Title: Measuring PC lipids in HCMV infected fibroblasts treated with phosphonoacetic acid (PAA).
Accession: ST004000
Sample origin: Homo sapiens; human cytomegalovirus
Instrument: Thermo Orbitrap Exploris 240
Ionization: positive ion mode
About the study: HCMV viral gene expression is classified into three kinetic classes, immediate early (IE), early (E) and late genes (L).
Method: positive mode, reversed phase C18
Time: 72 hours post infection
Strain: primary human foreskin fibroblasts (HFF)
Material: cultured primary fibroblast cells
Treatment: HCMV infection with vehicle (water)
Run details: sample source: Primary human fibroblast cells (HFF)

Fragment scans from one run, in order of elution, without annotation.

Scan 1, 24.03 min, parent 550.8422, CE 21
strong (>30%): 59.857 63.985 80.948 84.321 88.298 97.320 103.670

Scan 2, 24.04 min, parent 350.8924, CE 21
strong (>30%): 84.087 86.116 132.071 350.893

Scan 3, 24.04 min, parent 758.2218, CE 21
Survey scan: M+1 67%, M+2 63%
strong (>30%): 758.221
medium (5-30%): 149.045 221.085 225.043 239.095 281.051 299.062 341.018 355.069 359.028 415.036 429.087 503.106
weak (<5%): 163.080 167.055 218.887 263.172 319.088 368.660 370.005 419.134 441.276 603.703

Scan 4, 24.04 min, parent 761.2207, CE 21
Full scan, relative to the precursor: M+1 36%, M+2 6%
strong (>30%): 203.085 761.221
medium (5-30%): 125.147 150.074 169.848 184.073 209.992 225.042 249.026 280.989 300.062 301.060 362.027 452.262 499.095 549.952 691.613

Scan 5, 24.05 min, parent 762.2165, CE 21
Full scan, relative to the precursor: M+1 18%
strong (>30%): 203.086 762.221
medium (5-30%): 334.002 408.926 726.659

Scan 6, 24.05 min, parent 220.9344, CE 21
strong (>30%): 90.977 202.078
medium (5-30%): 72.958 88.098 131.007

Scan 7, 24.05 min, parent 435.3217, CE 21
strong (>30%): 202.078
medium (5-30%): 94.115 137.875 200.903 201.924 203.084 222.231 393.246

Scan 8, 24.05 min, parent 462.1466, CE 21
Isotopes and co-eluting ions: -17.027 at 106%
strong (>30%): 202.078
medium (5-30%): 57.010 74.077 91.121 166.810 203.085 238.877 327.083

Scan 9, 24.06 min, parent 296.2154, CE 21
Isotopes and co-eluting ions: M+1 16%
strong (>30%): 202.078 207.186 296.216
medium (5-30%): 90.977 125.107 203.085 242.258
weak (<5%): 57.979

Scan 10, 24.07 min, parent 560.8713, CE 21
strong (>30%): 158.964 202.078
medium (5-30%): 82.115 100.880 166.867 166.913 330.736 470.473 508.834 560.874

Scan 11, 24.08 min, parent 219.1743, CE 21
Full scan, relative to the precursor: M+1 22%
strong (>30%): 202.078 219.174
medium (5-30%): 71.908 75.080 86.118 102.072 120.023

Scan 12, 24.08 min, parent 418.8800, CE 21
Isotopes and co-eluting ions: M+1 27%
strong (>30%): 202.078
medium (5-30%): 63.924 88.906 148.840 203.086 350.893 418.881

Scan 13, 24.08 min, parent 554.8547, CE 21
strong (>30%): 202.078
medium (5-30%): 60.041 61.948 133.177 156.990 371.342

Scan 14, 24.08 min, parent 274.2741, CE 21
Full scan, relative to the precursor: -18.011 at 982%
strong (>30%): 274.274
medium (5-30%): 64.733 70.860 117.452 118.352 238.235

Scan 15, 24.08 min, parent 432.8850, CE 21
strong (>30%): 202.078
medium (5-30%): 226.163 276.878 432.886

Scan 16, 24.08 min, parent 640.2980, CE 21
strong (>30%): 202.078
medium (5-30%): 92.924 139.886 157.916 173.098 333.883 624.851

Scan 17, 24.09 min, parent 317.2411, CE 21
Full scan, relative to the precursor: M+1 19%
strong (>30%): 102.128
medium (5-30%): 173.175 259.286 296.833

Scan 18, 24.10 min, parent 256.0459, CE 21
strong (>30%): 194.009 203.086 256.046
medium (5-30%): 76.079 94.970 144.918

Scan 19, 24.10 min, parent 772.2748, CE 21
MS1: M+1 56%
strong (>30%): 99.399 129.597 130.654 151.242 160.320 228.860 246.554 686.470

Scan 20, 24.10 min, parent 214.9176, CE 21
strong (>30%): 74.096 93.078 154.159 173.047 191.797 197.945 201.982

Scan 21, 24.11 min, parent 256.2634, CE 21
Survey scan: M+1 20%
strong (>30%): 256.263
medium (5-30%): 194.009
weak (<5%): 55.911 77.964 90.867 126.041 147.925

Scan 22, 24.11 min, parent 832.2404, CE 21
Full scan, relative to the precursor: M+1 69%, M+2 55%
strong (>30%): 355.070 832.239
medium (5-30%): 149.045 221.085 225.043 276.723 281.051 299.061 359.028 415.036 429.088 621.565

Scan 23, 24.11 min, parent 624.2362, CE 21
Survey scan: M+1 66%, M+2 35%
strong (>30%): 203.085 239.095 624.234
medium (5-30%): 76.880 85.012 202.234 221.084 237.826 295.103 551.042

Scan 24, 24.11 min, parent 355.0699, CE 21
strong (>30%): 203.086 355.071
medium (5-30%): 58.891 73.047 88.976 169.128 172.886 256.156 285.010

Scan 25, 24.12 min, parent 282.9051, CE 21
strong (>30%): 203.085
medium (5-30%): 54.064 94.962 179.824 252.920 282.905

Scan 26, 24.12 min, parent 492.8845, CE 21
strong (>30%): 102.128 158.964 203.085 492.884
medium (5-30%): 108.944 197.944 293.086 356.909 400.033 403.909

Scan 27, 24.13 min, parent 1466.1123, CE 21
strong (>30%): 203.085
medium (5-30%): 210.201 237.204 593.255 604.403 1302.906

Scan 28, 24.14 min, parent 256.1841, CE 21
strong (>30%): 256.184
medium (5-30%): 194.009
weak (<5%): 69.056 77.982 212.770

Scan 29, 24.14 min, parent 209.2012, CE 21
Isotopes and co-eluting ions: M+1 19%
strong (>30%): 209.201
weak (<5%): 54.892 76.929 84.921 143.831 149.023 189.127

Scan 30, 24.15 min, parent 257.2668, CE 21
strong (>30%): 257.267
medium (5-30%): 73.069 79.960 87.073 90.953 163.168 182.852 195.013

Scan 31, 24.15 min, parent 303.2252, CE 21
strong (>30%): 57.964 102.128 164.060 237.134

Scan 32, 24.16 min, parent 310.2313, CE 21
strong (>30%): 207.186 310.231
medium (5-30%): 52.945 61.968 67.950 94.970 104.024 125.108 129.856 295.174

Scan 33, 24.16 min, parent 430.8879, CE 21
strong (>30%): 109.898 156.955 158.964 242.232 268.288 294.877 338.203 389.009 430.885

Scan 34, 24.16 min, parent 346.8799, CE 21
strong (>30%): 57.920 80.948 255.847 318.308 346.882
medium (5-30%): 165.183 179.096

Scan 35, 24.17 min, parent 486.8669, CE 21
strong (>30%): 133.002 151.935 206.047 253.285 255.896 285.153 348.880 350.891 356.273 398.751 486.868

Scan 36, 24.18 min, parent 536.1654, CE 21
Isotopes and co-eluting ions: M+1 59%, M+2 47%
strong (>30%): 69.081 118.152 262.942 299.061 338.363 536.164

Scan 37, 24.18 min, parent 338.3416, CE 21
strong (>30%): 338.341
medium (5-30%): 51.975 59.911 79.053 116.927 186.928

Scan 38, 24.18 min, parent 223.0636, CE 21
strong (>30%): 223.064
medium (5-30%): 105.034 149.023 173.862 203.070

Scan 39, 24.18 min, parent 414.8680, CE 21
strong (>30%): 80.948 203.085
medium (5-30%): 58.912 249.239 385.048

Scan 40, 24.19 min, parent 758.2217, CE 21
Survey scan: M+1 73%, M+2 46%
strong (>30%): 758.221
medium (5-30%): 149.045 221.085 225.042 239.095 281.051 299.061 341.019 355.071 359.027 415.036 429.089 503.108
weak (<5%): 143.896 211.831 226.078 492.278 624.315 728.583

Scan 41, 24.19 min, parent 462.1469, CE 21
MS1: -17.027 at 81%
strong (>30%): 203.085
medium (5-30%): 56.953 109.087 143.035 313.234 337.370 374.031

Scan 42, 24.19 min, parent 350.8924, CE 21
strong (>30%): 88.941 90.007 102.042 110.030 341.131 350.892

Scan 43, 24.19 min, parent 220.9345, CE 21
strong (>30%): 90.977 203.085
medium (5-30%): 84.947 131.138 156.083 161.096

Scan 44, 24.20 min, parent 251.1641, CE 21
strong (>30%): 203.086 251.164
medium (5-30%): 71.102 135.948 150.841 223.076

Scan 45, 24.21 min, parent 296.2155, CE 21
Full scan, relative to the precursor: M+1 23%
strong (>30%): 203.085 207.185 296.216
medium (5-30%): 90.977 125.108 130.160

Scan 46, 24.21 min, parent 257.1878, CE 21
strong (>30%): 257.187
medium (5-30%): 81.080 223.140

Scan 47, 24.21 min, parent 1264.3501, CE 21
strong (>30%): 139.011 184.175 188.965 223.131

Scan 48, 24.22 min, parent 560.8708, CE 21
strong (>30%): 61.507 78.105 80.499 92.232 110.493 125.479 142.537 142.987 148.584 200.930

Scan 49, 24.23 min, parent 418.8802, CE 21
strong (>30%): 78.021 93.866 101.106 202.066 418.878

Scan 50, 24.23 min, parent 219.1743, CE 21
strong (>30%): 219.174
medium (5-30%): 100.123 150.094 214.781

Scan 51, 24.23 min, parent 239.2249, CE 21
strong (>30%): 89.060 102.128 128.142 133.086
